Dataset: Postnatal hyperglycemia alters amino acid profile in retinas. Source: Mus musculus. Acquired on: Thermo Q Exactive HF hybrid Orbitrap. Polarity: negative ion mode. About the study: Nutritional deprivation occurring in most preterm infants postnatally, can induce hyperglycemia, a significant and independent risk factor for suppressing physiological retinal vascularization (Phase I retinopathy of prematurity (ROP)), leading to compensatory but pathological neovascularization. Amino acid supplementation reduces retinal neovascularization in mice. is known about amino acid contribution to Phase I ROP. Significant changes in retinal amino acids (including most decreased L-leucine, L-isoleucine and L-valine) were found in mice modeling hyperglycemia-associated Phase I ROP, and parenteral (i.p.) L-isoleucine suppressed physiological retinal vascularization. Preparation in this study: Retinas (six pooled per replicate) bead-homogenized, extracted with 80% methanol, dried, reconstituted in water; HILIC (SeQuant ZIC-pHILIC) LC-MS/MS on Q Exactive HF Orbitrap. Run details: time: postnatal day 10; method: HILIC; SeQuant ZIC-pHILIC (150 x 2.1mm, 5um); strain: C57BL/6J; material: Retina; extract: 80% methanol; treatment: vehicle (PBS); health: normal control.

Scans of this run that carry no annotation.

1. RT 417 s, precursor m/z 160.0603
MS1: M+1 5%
High (above 25% of base peak): 74.0235, 116.0340 | Mid (5-25%): 70.0284, 98.0235, 160.0607 | Low (below 5%): 52.9959, 54.9001, 129.0878, 136.0379

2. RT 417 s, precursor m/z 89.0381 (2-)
High (above 25% of base peak): 71.0127, 87.0076 | Mid (5-25%): 62.6759, 65.8732, 78.2921, 93.3460, 107.6025

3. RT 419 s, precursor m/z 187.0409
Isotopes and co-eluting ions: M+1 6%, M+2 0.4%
High (above 25% of base peak): 115.0196, 187.0410 | Low (below 5%): 71.0126

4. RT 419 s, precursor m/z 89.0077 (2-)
High (above 25% of base peak): 71.0125, 87.0074 | Mid (5-25%): 56.5668, 58.5336, 60.8020, 68.5039, 91.9261, 100.5583, 100.5653

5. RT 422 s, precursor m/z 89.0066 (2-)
High (above 25% of base peak): 71.0126, 87.0075 | Mid (5-25%): 55.8978, 57.9873

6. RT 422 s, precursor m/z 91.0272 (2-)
High (above 25% of base peak): 74.9895, 91.0276, 93.0001 | Mid (5-25%): 59.0125, 59.9661 | Low (below 5%): 72.5221, 72.9920, 75.9610, 78.1645, 97.0360

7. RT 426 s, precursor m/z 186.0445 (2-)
High (above 25% of base peak): 114.0232, 186.0447 | Low (below 5%): 53.5802, 67.2122, 68.3812, 69.5492, 71.0127, 82.6908, 86.6302, 100.5612, 113.7534, 121.0506, 123.1939, 123.5548, 132.5310

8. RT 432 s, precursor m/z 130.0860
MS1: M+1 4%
High (above 25% of base peak): 130.0862 | Low (below 5%): 50.8457, 64.4817, 74.9971, 85.3707, 116.3643

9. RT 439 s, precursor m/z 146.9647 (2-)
High (above 25% of base peak): 61.9871 | Low (below 5%): 100.5670

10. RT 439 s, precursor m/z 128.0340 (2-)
High (above 25% of base peak): 128.0343 | Mid (5-25%): 58.2083, 78.7104, 97.7964, 107.7178, 130.6427, 144.9220

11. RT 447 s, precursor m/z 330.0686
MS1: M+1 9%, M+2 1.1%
High (above 25% of base peak): 61.9871 | Mid (5-25%): 213.0522 | Low (below 5%): 213.0268

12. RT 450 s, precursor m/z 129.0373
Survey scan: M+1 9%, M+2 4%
High (above 25% of base peak): 129.0376 | Mid (5-25%): 74.9009, 83.1014, 104.0414

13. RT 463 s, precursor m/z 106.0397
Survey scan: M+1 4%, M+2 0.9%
High (above 25% of base peak): 106.0398 | Mid (5-25%): 64.0180, 65.0134 | Low (below 5%): 61.6832, 88.3902, 94.5014, 98.6384

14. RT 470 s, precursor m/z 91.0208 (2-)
High (above 25% of base peak): 74.9895, 93.0001 | Mid (5-25%): 59.9660, 91.0206 | Low (below 5%): 75.9609, 81.7763, 102.2399

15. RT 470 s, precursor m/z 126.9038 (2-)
High (above 25% of base peak): 126.9038 | Low (below 5%): 54.7939, 84.4995, 87.5102, 100.7692

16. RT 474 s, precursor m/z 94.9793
High (above 25% of base peak): 76.9688, 94.9794

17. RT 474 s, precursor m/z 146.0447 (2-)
High (above 25% of base peak): 74.0235, 84.0442, 98.0235, 116.0346 | Mid (5-25%): 53.0206, 55.7350, 61.1379, 69.6327, 70.0286, 72.9655, 75.7454, 88.3852, 97.3217, 146.0443, 159.2899

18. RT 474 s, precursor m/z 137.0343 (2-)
High (above 25% of base peak): 93.0446 | Mid (5-25%): 66.0335, 137.0343 | Low (below 5%): 56.5656, 58.7427, 62.8954, 78.2938, 90.9082, 108.7107, 129.9499, 135.4845

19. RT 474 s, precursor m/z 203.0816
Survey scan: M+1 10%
High (above 25% of base peak): 116.0494, 203.0817 | Mid (5-25%): 72.0077, 74.0236, 142.0650, 159.0916 | Low (below 5%): 83.0893, 87.0551, 130.0662, 186.0552

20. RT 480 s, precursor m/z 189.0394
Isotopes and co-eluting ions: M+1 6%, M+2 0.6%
High (above 25% of base peak): 129.0181, 189.0398 | Mid (5-25%): 99.0074, 174.0160 | Low (below 5%): 68.9970, 71.0127, 85.9998

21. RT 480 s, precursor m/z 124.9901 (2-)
High (above 25% of base peak): 79.9561, 94.9796, 124.9902 | Mid (5-25%): 106.9793 | Low (below 5%): 65.9106, 69.8389, 80.9643, 81.5049, 122.9746, 143.8015

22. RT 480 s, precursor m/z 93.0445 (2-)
High (above 25% of base peak): 93.0446 | Mid (5-25%): 66.0338, 74.9894, 76.9865 | Low (below 5%): 51.1666, 60.3857, 62.7100, 66.7684, 90.7146, 94.7751

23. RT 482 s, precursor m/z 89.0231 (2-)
High (above 25% of base peak): 89.0232 | Mid (5-25%): 71.0124 | Low (below 5%): 83.0063, 98.1274

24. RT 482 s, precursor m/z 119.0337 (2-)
High (above 25% of base peak): 56.5692, 79.3393, 119.0342 | Mid (5-25%): 51.3227, 57.5944, 60.9872, 62.6565, 67.3620, 101.0232

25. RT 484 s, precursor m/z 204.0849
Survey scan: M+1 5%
High (above 25% of base peak): 117.0527, 160.0958, 204.0853 | Mid (5-25%): 72.0078, 74.0235, 116.0491, 143.0684, 157.1268 | Low (below 5%): 51.0750, 89.1061, 133.8839

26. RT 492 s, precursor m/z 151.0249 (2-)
High (above 25% of base peak): 108.0190, 151.0251 | Low (below 5%): 65.9972, 88.3867, 126.0296, 134.5366, 143.5766

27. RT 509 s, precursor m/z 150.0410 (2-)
High (above 25% of base peak): 133.0144, 150.0411 | Mid (5-25%): 66.0085, 108.0192, 126.0298 | Low (below 5%): 78.0084, 107.0350

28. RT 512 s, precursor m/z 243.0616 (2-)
High (above 25% of base peak): 153.0295 | Mid (5-25%): 140.0345, 183.0400, 214.6669, 214.6932, 243.0618 | Low (below 5%): 110.0235, 111.0189, 248.6452

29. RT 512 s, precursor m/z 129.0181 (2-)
High (above 25% of base peak): 54.9658, 57.0334, 66.8312, 69.8352, 76.9893, 78.2946, 112.3276, 126.3243, 148.9599

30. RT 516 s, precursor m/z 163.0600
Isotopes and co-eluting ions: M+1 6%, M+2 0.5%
High (above 25% of base peak): 71.0126, 101.0231, 113.0231, 163.0601 | Mid (5-25%): 55.0175, 59.0126, 83.0125, 85.0282, 89.0230, 97.0277, 131.0336, 157.1315

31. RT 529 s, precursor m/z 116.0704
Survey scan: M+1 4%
High (above 25% of base peak): 116.0705 | Mid (5-25%): 53.8873, 63.8966, 78.1687, 101.7040

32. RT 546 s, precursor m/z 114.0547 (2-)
High (above 25% of base peak): 114.0549 | Low (below 5%): 61.0164

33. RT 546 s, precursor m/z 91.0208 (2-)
High (above 25% of base peak): 74.9895, 93.0001 | Mid (5-25%): 59.9660, 91.0206 | Low (below 5%): 65.0367, 75.9608, 76.5548, 93.0505

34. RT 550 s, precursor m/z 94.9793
High (above 25% of base peak): 76.9688, 94.9793

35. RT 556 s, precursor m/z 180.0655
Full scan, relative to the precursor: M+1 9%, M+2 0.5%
High (above 25% of base peak): 119.0490, 163.0390, 180.0658 | Mid (5-25%): 72.0078, 93.0334 | Low (below 5%): 58.9232, 74.0233, 107.0489, 134.0604, 134.8575, 157.1311

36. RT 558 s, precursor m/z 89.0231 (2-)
High (above 25% of base peak): 89.0232 | Mid (5-25%): 57.6943, 59.0125, 59.5431, 59.6562, 69.5940, 74.6618, 85.2963, 102.0718

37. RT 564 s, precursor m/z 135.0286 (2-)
High (above 25% of base peak): 75.0075, 135.0288 | Mid (5-25%): 59.0127, 72.9918, 117.0184 | Low (below 5%): 55.7107, 56.5680, 57.8503, 60.3598, 69.7824, 71.0127, 79.6627, 89.0231, 92.0245, 97.7580, 108.2523

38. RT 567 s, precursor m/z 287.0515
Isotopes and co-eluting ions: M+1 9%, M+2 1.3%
High (above 25% of base peak): 111.0188 | Mid (5-25%): 216.3727

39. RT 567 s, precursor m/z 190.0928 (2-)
High (above 25% of base peak): 172.0693, 190.0930 | Mid (5-25%): 75.0116, 99.0532, 127.0759 | Low (below 5%): 54.6999, 64.4060, 78.2947, 83.2273, 115.4425, 118.4178, 127.3734, 139.8261, 152.6147, 194.0897

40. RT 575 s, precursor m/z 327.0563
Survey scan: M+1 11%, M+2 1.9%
High (above 25% of base peak): 135.0287, 213.0820 | Mid (5-25%): 75.0076 | Low (below 5%): 201.7971, 279.3497, 280.8541

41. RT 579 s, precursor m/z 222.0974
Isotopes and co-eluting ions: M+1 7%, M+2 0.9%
High (above 25% of base peak): 60.9918, 73.0283, 101.0231 | Mid (5-25%): 130.0497

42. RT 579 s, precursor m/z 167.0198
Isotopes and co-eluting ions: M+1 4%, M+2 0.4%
High (above 25% of base peak): 124.0140, 167.0200 | Mid (5-25%): 96.0191 | Low (below 5%): 69.0082, 115.9652

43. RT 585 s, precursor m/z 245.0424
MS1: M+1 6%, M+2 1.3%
High (above 25% of base peak): 78.9578, 152.9948, 245.0428 | Mid (5-25%): 171.0055 | Low (below 5%): 96.9681, 129.1022, 130.9996

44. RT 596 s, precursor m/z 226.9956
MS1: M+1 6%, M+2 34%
High (above 25% of base peak): 71.0127, 85.0283, 99.0075, 111.0076, 112.9869, 129.0181, 173.0083, 215.1138, 226.9955 | Mid (5-25%): 55.0176, 57.0333, 59.0126, 73.0283, 83.0126, 142.9980, 165.1029, 191.0182

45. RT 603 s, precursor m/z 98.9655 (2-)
High (above 25% of base peak): 60.9918, 65.1855, 68.9050, 71.0125, 78.3726, 84.0881

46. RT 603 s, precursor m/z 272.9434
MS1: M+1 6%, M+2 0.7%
High (above 25% of base peak): 80.9156 | Mid (5-25%): 214.0075 | Low (below 5%): 78.9177, 272.9439

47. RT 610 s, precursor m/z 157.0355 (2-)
High (above 25% of base peak): 97.0031, 114.0297 | Mid (5-25%): 59.0238, 71.0238, 140.0093, 157.0361 | Low (below 5%): 50.2528, 56.5661, 82.7448, 88.3825, 95.1793, 100.5625

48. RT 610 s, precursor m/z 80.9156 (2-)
High (above 25% of base peak): 80.9156 | Low (below 5%): 58.9763, 62.6365, 72.1100, 76.1403, 99.4683

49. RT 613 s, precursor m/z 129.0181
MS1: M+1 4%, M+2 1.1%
High (above 25% of base peak): 57.0336, 61.3781, 67.0178, 69.8347, 92.3045, 112.4818, 121.3572

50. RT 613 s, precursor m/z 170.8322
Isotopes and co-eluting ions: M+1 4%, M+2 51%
High (above 25% of base peak): 170.8322 | Low (below 5%): 60.0269, 123.8552

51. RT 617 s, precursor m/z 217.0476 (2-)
High (above 25% of base peak): 181.0703, 213.3849 | Mid (5-25%): 69.8345, 72.7791, 82.7647, 89.2099, 133.0956, 186.9941, 189.5607, 214.4087

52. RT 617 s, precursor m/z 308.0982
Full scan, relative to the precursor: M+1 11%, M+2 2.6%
High (above 25% of base peak): 87.0075 | Mid (5-25%): 98.0598, 119.0339, 170.0450, 308.0997 | Low (below 5%): 133.8866, 279.3388

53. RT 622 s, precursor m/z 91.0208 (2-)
High (above 25% of base peak): 74.9895, 93.0001 | Mid (5-25%): 59.9660, 91.0208 | Low (below 5%): 51.1333, 54.6274, 56.0754, 75.9609

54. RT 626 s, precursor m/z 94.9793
High (above 25% of base peak): 76.9688, 94.9794

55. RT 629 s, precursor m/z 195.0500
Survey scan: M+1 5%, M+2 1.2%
High (above 25% of base peak): 75.0075, 177.0396, 195.0502 | Mid (5-25%): 59.0126, 71.0125, 87.0075, 89.0231, 129.0181 | Low (below 5%): 57.0333, 72.9918, 85.0284, 99.0072, 101.0232, 117.0186, 159.0294

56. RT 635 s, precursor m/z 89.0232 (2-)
High (above 25% of base peak): 89.0233 | Mid (5-25%): 59.0128, 62.6561, 63.2078, 68.6031, 75.8649, 106.8113

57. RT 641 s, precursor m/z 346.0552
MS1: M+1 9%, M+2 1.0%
High (above 25% of base peak): 78.9578, 346.0556 | Mid (5-25%): 96.9684, 134.0460, 212.8263 | Low (below 5%): 107.0352, 150.9794, 211.0009

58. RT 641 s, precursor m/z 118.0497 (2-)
High (above 25% of base peak): 72.0077, 74.0235 | Mid (5-25%): 57.2251, 66.8780, 67.5673, 108.1051, 118.0495

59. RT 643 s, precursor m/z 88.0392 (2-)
High (above 25% of base peak): 88.0392 | Mid (5-25%): 57.6208, 60.7162, 97.9400

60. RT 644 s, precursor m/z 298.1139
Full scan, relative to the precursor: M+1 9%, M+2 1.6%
High (above 25% of base peak): 118.0497 | Mid (5-25%): 72.0079, 74.0234, 216.7778 | Low (below 5%): 216.7519

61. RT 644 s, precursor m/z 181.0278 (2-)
High (above 25% of base peak): 79.9562, 181.0280 | Mid (5-25%): 80.9639, 106.9795 | Low (below 5%): 50.7617, 51.8695, 59.0126, 62.8392, 73.0395, 75.4644, 79.3386, 107.8330, 108.7142, 117.0661, 118.6656, 160.6986, 187.0028

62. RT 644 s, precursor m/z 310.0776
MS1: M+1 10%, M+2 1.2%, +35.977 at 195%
High (above 25% of base peak): 59.0126, 71.0127, 88.0391, 99.0076, 111.0078, 112.9871, 118.0497, 129.0181, 130.0502, 130.0614, 173.0082, 217.0457 | Mid (5-25%): 72.0080, 89.0232, 142.9978, 186.9982, 209.1798, 226.2764

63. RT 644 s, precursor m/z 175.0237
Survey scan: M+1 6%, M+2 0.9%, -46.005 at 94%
High (above 25% of base peak): 71.0126, 87.0076, 115.0025, 175.0240 | Mid (5-25%): 59.0125 | Low (below 5%): 73.0280, 157.1283

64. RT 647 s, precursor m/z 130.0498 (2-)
High (above 25% of base peak): 88.0391, 130.0498 | Mid (5-25%): 84.0443, 128.0341 | Low (below 5%): 52.3280, 68.0495, 70.1033, 71.0127, 73.0286, 86.0230, 90.3826, 115.3838

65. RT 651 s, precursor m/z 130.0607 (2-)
High (above 25% of base peak): 88.0391 | Mid (5-25%): 128.0341 | Low (below 5%): 71.0126, 84.0443

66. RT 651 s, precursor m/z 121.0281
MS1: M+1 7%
High (above 25% of base peak): 69.6334, 69.8366, 115.9441, 121.0280

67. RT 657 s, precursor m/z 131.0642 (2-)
High (above 25% of base peak): 88.0387, 89.0424 | Mid (5-25%): 78.6245, 89.0366, 115.3846, 137.2552

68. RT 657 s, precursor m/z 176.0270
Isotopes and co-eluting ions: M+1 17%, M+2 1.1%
High (above 25% of base peak): 87.0076, 88.0109, 115.0025, 116.0059, 176.0276 | Mid (5-25%): 59.0126, 60.0159, 71.0125, 72.0161 | Low (below 5%): 72.9918, 155.0805, 156.1351

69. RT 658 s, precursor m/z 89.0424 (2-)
High (above 25% of base peak): 89.0425 | Mid (5-25%): 59.0126, 60.0399

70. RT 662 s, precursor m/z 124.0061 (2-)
High (above 25% of base peak): 79.9561, 124.0062 | Low (below 5%): 106.9795

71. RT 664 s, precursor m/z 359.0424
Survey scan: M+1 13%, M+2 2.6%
High (above 25% of base peak): 201.0204, 359.0424 | Mid (5-25%): 139.0030, 175.0239 | Low (below 5%): 67.0175, 77.9622, 83.0126, 85.0280, 87.0072, 95.0126, 113.0231, 115.0024, 124.0439, 140.9970, 157.0128, 219.0305, 300.9739, 341.0314

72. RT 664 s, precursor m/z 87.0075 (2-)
High (above 25% of base peak): 54.7881, 73.9758, 87.0076, 89.5027

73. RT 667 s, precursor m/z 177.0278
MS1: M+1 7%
High (above 25% of base peak): 71.0127, 87.0076, 89.0116, 115.0024, 117.0068, 177.0282 | Mid (5-25%): 59.0125, 61.0168, 72.0160, 73.0169, 88.0109, 116.0063 | Low (below 5%): 59.0096, 72.9916, 105.0267

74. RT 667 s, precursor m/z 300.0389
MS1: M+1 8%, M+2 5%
High (above 25% of base peak): 79.9561, 124.0061, 175.0238 | Mid (5-25%): 87.0076, 115.0027 | Low (below 5%): 59.0125, 71.0129, 133.8860, 157.1294, 198.1868
